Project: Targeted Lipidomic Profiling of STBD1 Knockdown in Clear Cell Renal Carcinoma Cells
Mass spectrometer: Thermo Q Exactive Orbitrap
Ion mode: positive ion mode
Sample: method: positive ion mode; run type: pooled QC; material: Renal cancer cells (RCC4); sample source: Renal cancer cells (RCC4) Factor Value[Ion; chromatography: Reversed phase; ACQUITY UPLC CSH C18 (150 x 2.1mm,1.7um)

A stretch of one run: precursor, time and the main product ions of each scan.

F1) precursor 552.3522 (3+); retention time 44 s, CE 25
ProductMz: 87.0443, 88.9040, 89.0603, 97.4800, 97.4851, 115.0011, 132.8216, 133.0862, 139.8058, 177.1123, 202.6391, 221.1388, 515.8770, 643.4756, 1000.4733
I: 275, 204, 1000, 312, 263, 259, 237, 667, 224, 594, 217, 280, 270, 251, 298

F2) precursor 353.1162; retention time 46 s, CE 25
ProductMz: 148.8272, 160.0430, 174.0576, 175.8895, 209.8463, 250.1958, 292.2000, 293.2033, 309.1266
I: 105, 241, 318, 98, 113, 283, 123, 1000, 146

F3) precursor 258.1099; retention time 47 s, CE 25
ProductMz: 86.0971, 104.1075, 125.0001, 184.0733, 258.1102
I: 30, 1000, 49, 53, 266

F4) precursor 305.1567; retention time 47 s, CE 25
ProductMz: 176.0658, 305.1563
I: 6, 1000

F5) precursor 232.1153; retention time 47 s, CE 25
ProductMz: 85.0291, 232.1156
I: 17, 1000

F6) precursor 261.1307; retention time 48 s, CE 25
ProductMz: 86.0972, 135.0030, 261.1306
I: 7, 16, 1000

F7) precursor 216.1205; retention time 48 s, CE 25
ProductMz: 80.9486, 90.9773, 199.0869, 216.1208
I: 93, 34, 6, 1000

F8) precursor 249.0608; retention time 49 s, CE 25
ProductMz: 112.8959, 117.9877, 191.0403, 219.0713, 249.0611
I: 7, 13, 17, 9, 1000

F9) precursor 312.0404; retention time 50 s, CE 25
ProductMz: 176.0659
I: 1000

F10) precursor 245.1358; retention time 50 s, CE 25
ProductMz: 86.0971, 108.9490, 132.1019, 215.1430, 245.1360
I: 71, 7, 7, 8, 1000

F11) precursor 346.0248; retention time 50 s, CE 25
ProductMz: 209.9970, 210.0503
I: 24, 1000

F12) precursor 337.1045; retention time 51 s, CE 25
ProductMz: 197.9220, 337.1046
I: 58, 1000

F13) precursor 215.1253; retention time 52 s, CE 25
ProductMz: 95.0859, 215.1255
I: 11, 1000

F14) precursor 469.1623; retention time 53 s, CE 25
ProductMz: 98.9230, 329.0948, 361.0253, 469.1624
I: 11, 11, 9, 1000

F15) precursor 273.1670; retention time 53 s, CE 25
ProductMz: 273.0875, 273.1673, 273.2300, 273.2611
I: 16, 1000, 8, 32

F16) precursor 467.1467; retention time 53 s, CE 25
ProductMz: 99.0311, 100.9304, 102.0636, 317.1672, 336.9842, 380.0777, 390.4216, 457.4281, 461.5594, 467.1458
I: 32, 34, 33, 39, 32, 31, 37, 41, 35, 1000

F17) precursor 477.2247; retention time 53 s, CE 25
ProductMz: 102.1282, 447.2184, 477.2262
I: 1000, 23, 321

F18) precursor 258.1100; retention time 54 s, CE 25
ProductMz: 86.0971, 104.1075, 125.0000, 184.0733, 258.1106
I: 26, 1000, 47, 50, 269

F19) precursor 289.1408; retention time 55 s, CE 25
ProductMz: 88.9937, 97.4838, 289.1404
I: 43, 46, 1000

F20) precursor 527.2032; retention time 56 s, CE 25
ProductMz: 75.9259, 113.1078, 126.1049, 153.8941, 250.8647, 527.2051
I: 21, 70, 19, 23, 26, 1000

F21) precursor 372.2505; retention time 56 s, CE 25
ProductMz: 81.1412, 97.4831, 119.0867, 121.4749, 154.4805, 236.8368, 295.4228, 372.2522
I: 53, 87, 64, 50, 49, 43, 52, 1000

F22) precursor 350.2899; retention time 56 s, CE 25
ProductMz: 79.8383, 109.4238, 185.7591, 244.2281, 288.2539, 350.2892
I: 104, 110, 117, 234, 125, 1000

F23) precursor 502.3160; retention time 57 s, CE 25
ProductMz: 88.1127, 119.0858
I: 1000, 24

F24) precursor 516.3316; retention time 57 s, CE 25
ProductMz: 85.1018, 102.1282, 119.0859
I: 38, 1000, 85

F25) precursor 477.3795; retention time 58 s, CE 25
ProductMz: 102.1282
I: 1000

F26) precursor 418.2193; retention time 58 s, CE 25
ProductMz: 119.0859, 120.0892, 121.0925, 122.0958
I: 1000, 922, 258, 38

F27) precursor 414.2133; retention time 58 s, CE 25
ProductMz: 119.0859, 414.2155
I: 971, 1000

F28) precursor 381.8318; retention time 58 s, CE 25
ProductMz: 88.9687, 119.0857, 134.0588, 225.0559, 279.9135, 299.1559, 329.2506, 350.7935, 374.4048
I: 254, 1000, 254, 251, 255, 248, 292, 337, 263

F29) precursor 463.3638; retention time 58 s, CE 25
ProductMz: 88.1127, 119.0858
I: 1000, 24

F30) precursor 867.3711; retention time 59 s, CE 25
ProductMz: 453.1675
I: 1000

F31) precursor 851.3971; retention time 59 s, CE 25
ProductMz: 437.1938
I: 1000

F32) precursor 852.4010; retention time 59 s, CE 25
ProductMz: 437.1936, 438.1971
I: 1000, 968

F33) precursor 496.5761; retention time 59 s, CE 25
ProductMz: 80.0926, 83.0612, 113.0291, 283.1758, 310.1882, 437.1924, 438.1947, 445.9744, 448.7952, 483.7370
I: 409, 486, 477, 619, 503, 863, 1000, 497, 469, 521

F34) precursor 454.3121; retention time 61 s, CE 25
ProductMz: 119.0860
I: 1000

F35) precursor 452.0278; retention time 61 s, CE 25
ProductMz: 82.9649, 102.8617, 119.0858, 136.8650, 207.9952
I: 270, 325, 1000, 251, 283

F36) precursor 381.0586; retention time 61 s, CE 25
ProductMz: 119.0856, 135.8274, 260.2260, 376.1599
I: 1000, 373, 424, 399

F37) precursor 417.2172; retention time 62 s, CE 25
ProductMz: 91.0549, 119.0859, 120.0892, 121.0925
I: 23, 1000, 636, 170

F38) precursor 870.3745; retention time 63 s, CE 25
ProductMz: 153.8700, 184.0720, 230.8595, 346.0581, 453.1680, 454.1709, 455.1692, 456.1712, 484.0771
I: 21, 28, 29, 29, 225, 442, 1000, 809, 26

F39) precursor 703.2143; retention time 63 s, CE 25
ProductMz: 83.8898, 88.9240, 119.0859, 343.7687
I: 333, 329, 1000, 369

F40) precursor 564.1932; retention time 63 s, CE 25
ProductMz: 97.0385, 119.0851, 150.0583, 163.0771, 366.2758, 379.3492, 380.8248, 461.2065, 502.4593
I: 780, 1000, 712, 727, 652, 685, 706, 679, 581

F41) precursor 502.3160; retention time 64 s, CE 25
ProductMz: 88.1127, 119.0857
I: 1000, 46

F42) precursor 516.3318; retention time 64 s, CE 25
ProductMz: 85.1020, 102.1283, 119.0859
I: 50, 1000, 124

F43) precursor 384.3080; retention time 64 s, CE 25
ProductMz: 384.2079, 384.3084
I: 6, 1000

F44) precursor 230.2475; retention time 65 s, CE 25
ProductMz: 212.2372, 230.2479
I: 30, 1000

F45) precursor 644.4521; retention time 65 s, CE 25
ProductMz: 230.2480
I: 1000

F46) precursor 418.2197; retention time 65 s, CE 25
ProductMz: 119.0858, 120.0892, 121.0925, 122.0959, 256.2626
I: 1000, 947, 261, 42, 21

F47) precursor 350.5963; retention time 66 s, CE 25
ProductMz: 135.0564, 169.1672, 181.9673, 325.0155
I: 873, 932, 987, 1000

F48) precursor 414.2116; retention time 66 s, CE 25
ProductMz: 119.0859
I: 1000

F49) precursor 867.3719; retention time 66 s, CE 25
ProductMz: 453.1028, 453.1676
I: 22, 1000

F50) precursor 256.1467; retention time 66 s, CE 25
ProductMz: 88.0763, 102.0918
I: 886, 1000

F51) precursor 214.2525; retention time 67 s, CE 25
ProductMz: 214.0067, 214.2531
I: 12, 1000
